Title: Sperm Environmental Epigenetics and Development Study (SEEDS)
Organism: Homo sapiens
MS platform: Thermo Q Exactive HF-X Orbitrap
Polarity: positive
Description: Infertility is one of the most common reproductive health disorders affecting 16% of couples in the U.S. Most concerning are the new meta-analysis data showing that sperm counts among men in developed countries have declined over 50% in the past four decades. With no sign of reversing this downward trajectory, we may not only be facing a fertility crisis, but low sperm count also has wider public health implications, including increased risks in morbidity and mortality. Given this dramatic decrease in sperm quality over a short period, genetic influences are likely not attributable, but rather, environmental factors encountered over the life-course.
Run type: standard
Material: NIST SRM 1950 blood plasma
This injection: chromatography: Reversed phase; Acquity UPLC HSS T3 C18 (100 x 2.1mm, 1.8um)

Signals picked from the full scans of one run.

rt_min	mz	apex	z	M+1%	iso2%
16.70	462.237	3.4e6	-	-	-
16.70	463.235	2.7e6	-	-	-
16.70	439.256	1.6e6	-	-	-
16.70	415.235	9.0e5	-	-	-
16.75	471.345	3.9e6	1	30	-
16.75	130.034	6.5e5	-	-	-
16.75	125.058	6.1e5	-	-	-
16.75	176.985	5.5e5	-	-	-
16.78	122.985	3.0e6	-	-	-
16.78	517.387	1.9e6	1	36	-
16.78	217.016	4.8e5	-	-	-
16.78	150.113	4.3e5	-	-	-
16.83	337.271	4.1e6	-	-	-
16.83	473.360	3.1e6	1	26	-
16.83	497.360	1.5e6	-	-	-
16.83	405.373	5.1e5	-	-	-
16.83	118.944	3.4e5	-	-	-
16.85	543.403	1.2e6	-	-	-
16.85	391.357	6.5e5	-	-	-
16.88	617.476	8.8e6	1	38	-
16.88	652.411	6.9e5	-	-	-
16.88	595.494	6.7e5	-	-	-
16.88	118.125	5.9e5	-	-	-
16.88	578.486	5.8e5	-	-	-
16.88	559.473	5.1e5	-	-	-
16.88	152.070	4.9e5	-	-	-
16.88	124.930	3.5e5	-	-	-
16.91	122.985	4.6e6	-	-	-
16.91	395.313	2.8e6	-	-	-
16.91	166.981	1.0e6	-	-	-
16.91	249.185	9.1e5	-	-	-
16.91	220.014	5.7e5	-	-	-
16.91	351.131	4.6e5	-	-	-
16.91	93.070	4.2e5	-	-	-
16.91	162.060	3.5e5	-	-	-
16.91	192.975	3.0e5	-	-	-
16.93	309.203	1.0e6	-	-	-
16.93	544.406	5.4e5	-	-	-
16.93	155.973	4.1e5	-	-	-
16.96	519.403	3.4e6	-	-	-
16.96	199.169	1.6e6	-	-	-
16.96	499.376	1.0e6	-	-	-
16.96	83.022	5.6e5	-	-	-
16.98	475.376	8.3e5	-	-	-
16.98	179.068	6.3e5	-	-	-
16.98	302.144	3.7e5	-	-	-
17.01	313.274	5.0e6	-	-	-
17.01	281.247	3.2e6	-	-	-
17.01	156.100	2.8e6	-	-	-
17.01	427.282	1.7e6	-	-	-
17.01	299.258	1.6e6	-	-	-
17.01	263.237	1.6e6	-	-	-
17.01	348.990	1.5e6	-	-	-
17.01	545.418	1.2e6	-	-	-
17.01	525.392	1.2e6	-	-	-
17.01	601.481	6.8e5	-	-	-
17.01	219.174	5.7e5	-	-	-
17.01	142.086	3.8e5	-	-	-
17.04	597.450	1.8e6	1	46	-
17.04	154.084	1.0e6	-	-	-
17.04	350.987	7.5e5	-	-	-
17.04	249.110	7.3e5	-	-	-
17.04	291.157	3.9e5	-	-	-
17.06	645.292	6.5e6	1	42	-
17.06	581.240	6.0e6	1	35	-
17.06	613.266	5.7e6	-	-	-
17.06	167.988	5.0e6	-	-	-
17.06	315.134	4.6e6	-	-	-
17.06	283.108	3.5e6	-	-	-
17.06	667.275	1.5e6	-	-	-
17.06	492.213	1.1e6	-	-	-
17.06	166.981	1.0e6	-	-	-
17.06	356.207	5.3e5	-	-	-
17.06	88.968	4.7e5	-	-	-
17.06	127.075	4.5e5	-	-	-
17.09	152.071	2.6e6	-	-	-
17.09	275.162	1.4e6	-	-	-
17.09	158.087	1.3e6	-	-	-
17.09	211.094	1.1e6	-	-	-
17.09	313.162	8.3e5	-	-	-
17.09	150.970	7.2e5	-	-	-
17.09	336.129	7.1e5	-	-	-
17.09	273.167	6.8e5	-	-	-
17.09	425.215	5.8e5	-	-	-
17.09	229.068	4.5e5	-	-	-
17.11	193.131	8.2e5	-	-	-
17.11	370.368	7.2e5	-	-	-
17.11	180.136	6.1e5	-	-	-
17.11	245.078	4.0e5	-	-	-
17.11	673.590	4.0e5	-	-	-
17.11	229.105	3.6e5	-	-	-
17.14	122.985	5.7e6	-	-	-
17.14	671.574	4.4e6	1	51	-
17.14	83.022	5.0e5	-	-	-
17.16	90.977	3.5e6	-	-	-
17.16	171.063	1.2e6	-	-	-
17.16	167.978	9.5e5	-	-	-
17.16	155.032	6.0e5	-	-	-
17.16	211.130	6.0e5	-	-	-
17.16	159.063	4.8e5	-	-	-
17.19	217.105	5.1e6	-	-	-
17.19	239.162	4.8e6	-	-	-
17.19	135.121	3.8e6	-	-	-
17.19	145.134	2.3e6	-	-	-
17.19	176.923	1.6e6	-	-	-
17.19	193.084	1.6e6	-	-	-
17.19	174.082	8.1e5	-	-	-
17.19	176.128	6.3e5	-	-	-
17.19	146.118	6.2e5	-	-	-
17.19	103.095	5.7e5	-	-	-
17.19	134.115	5.5e5	-	-	-
17.19	174.128	5.5e5	-	-	-
17.19	253.058	4.8e5	-	-	-
17.22	281.048	1.3e6	-	-	-
17.22	215.053	6.9e5	-	-	-
17.22	464.374	6.5e5	-	-	-
17.22	187.058	5.8e5	-	-	-
17.22	213.146	5.6e5	-	-	-
17.22	160.133	5.4e5	-	-	-
17.22	685.436	5.1e5	-	-	-
17.24	859.607	2.4e6	1	65	-
17.24	201.073	1.1e6	-	-	-
17.24	110.322	1.0e6	-	-	-
17.24	521.241	9.1e5	-	-	-
17.24	553.267	5.9e5	-	-	-
17.24	110.324	5.6e5	-	-	-
17.24	316.285	4.9e5	-	-	-
17.24	217.180	4.8e5	-	-	-
17.24	152.006	4.5e5	-	-	-
17.24	121.029	4.5e5	-	-	-
17.24	492.405	4.3e5	-	-	-
17.24	154.123	4.0e5	-	-	-
17.27	316.321	6.5e6	-	-	-
17.27	149.023	6.2e6	1	9	-
17.27	181.050	3.6e6	-	-	-
17.27	289.293	3.3e6	-	-	-
17.27	215.125	2.4e6	-	-	-
17.27	155.068	1.0e6	-	-	-
17.27	159.951	8.6e5	-	-	-
17.27	457.271	7.1e5	-	-	-
17.27	170.096	5.5e5	-	-	-
17.27	299.977	5.2e5	-	-	-
17.27	573.450	4.8e5	-	-	-
17.27	193.001	4.0e5	-	-	-
17.27	124.930	3.7e5	-	-	-
17.27	155.105	3.5e5	-	-	-
17.30	163.039	3.9e6	-	-	-
17.30	141.052	1.9e6	-	-	-
17.30	213.110	1.9e6	-	-	-
17.30	201.110	1.5e6	-	-	-
17.30	181.084	1.0e6	-	-	-
17.30	215.089	6.6e5	-	-	-
17.30	224.988	5.1e5	-	-	-
17.30	124.983	4.8e5	-	-	-
17.30	135.102	4.8e5	-	-	-
17.30	141.091	4.4e5	-	-	-
17.30	137.057	4.2e5	-	-	-
17.30	161.981	4.2e5	-	-	-
17.30	164.128	4.2e5	-	-	-
17.30	163.952	4.1e5	-	-	-
17.30	255.120	3.8e5	-	-	-
17.32	158.964	3.3e6	-	-	-
17.32	189.980	2.0e6	-	-	-
17.32	185.079	1.7e6	-	-	-
17.32	599.465	1.3e6	-	-	-
17.32	106.086	1.2e6	-	-	-
17.32	342.337	1.1e6	-	-	-
17.32	244.263	1.1e6	-	-	-
17.32	253.141	8.1e5	-	-	-
17.32	433.331	8.0e5	-	-	-
17.32	229.141	7.5e5	-	-	-
17.32	209.115	6.9e5	-	-	-
17.32	213.073	6.2e5	-	-	-
17.32	141.031	4.5e5	-	-	-
17.32	227.089	4.4e5	-	-	-
17.32	155.973	4.4e5	-	-	-
17.32	295.115	4.2e5	-	-	-
17.32	89.951	4.0e5	-	-	-
17.32	147.113	3.9e5	-	-	-
17.32	352.984	3.8e5	-	-	-
17.32	203.944	3.8e5	-	-	-
17.32	291.156	3.4e5	-	-	-
17.35	455.313	7.4e6	1	31	-
17.35	113.107	1.8e6	-	-	-
17.35	568.428	1.6e6	-	-	-
17.35	181.038	6.1e5	-	-	-
17.35	203.053	5.7e5	-	-	-
17.35	150.008	4.6e5	-	-	-
17.35	87.100	4.5e5	-	-	-
17.35	114.066	4.4e5	-	-	-
17.35	103.930	4.2e5	-	-	-
17.35	238.025	4.0e5	-	-	-
17.35	90.055	3.3e5	-	-	-
17.38	122.985	6.5e6	-	-	-
17.38	167.988	5.6e6	-	-	-
17.38	166.982	1.3e6	-	-	-
17.38	421.329	6.7e5	-	-	-
17.38	115.037	4.9e5	-	-	-
17.38	393.209	4.8e5	-	-	-
17.38	162.128	4.4e5	-	-	-
